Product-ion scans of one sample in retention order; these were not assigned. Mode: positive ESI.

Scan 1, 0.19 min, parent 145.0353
84.9598: 100; 122.0193: 29;
102.9703: 26; 121.9662: 18;
120.9809: 12

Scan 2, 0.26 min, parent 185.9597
185.9599: 100; 126.0221: 79;
124.9375: 40; 112.8958: 30;
87.0996: 12; 86.0966: 8;
61.0401: 7; 84.9599: 6;
108.0116: 6

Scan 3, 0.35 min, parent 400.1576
132.0767: 100; 137.0457: 15;
90.0550: 15

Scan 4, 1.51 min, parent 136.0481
91.0542: 100; 90.9479: 48;
84.9596: 41; 126.9555: 36;
55.9349: 30

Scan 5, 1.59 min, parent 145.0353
84.9598: 100; 122.0193: 33;
102.9703: 25; 121.9662: 16;
120.9808: 12

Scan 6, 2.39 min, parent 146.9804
123.9644: 100; 72.0812: 19;
64.9277: 19; 124.0148: 17;
88.9527: 11; 105.9539: 9;
84.9597: 5; 97.0077: 5;
146.9807: 4

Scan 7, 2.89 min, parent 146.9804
123.9644: 100; 64.9276: 20;
124.0150: 17; 72.0811: 13;
84.9597: 9; 88.9527: 9;
105.9540: 8; 118.0651: 5;
97.0077: 4; 146.9808: 4

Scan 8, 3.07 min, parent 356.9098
90.9768: 100; 220.9349: 50;
288.9218: 17

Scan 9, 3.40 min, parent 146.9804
123.9644: 100; 124.0148: 17;
64.9276: 16; 72.0810: 12;
84.9599: 9; 88.9525: 8;
105.9541: 7; 122.0192: 6

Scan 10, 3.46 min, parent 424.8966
90.9767: 100; 220.9348: 55;
288.9226: 18; 192.2697: 5;
133.2894: 4; 61.4870: 4;
82.1941: 4

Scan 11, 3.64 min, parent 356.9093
90.9766: 100; 220.9350: 52;
288.9211: 14

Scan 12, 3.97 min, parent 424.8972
90.9768: 100; 220.9348: 75;
288.9220: 33; 190.4695: 4
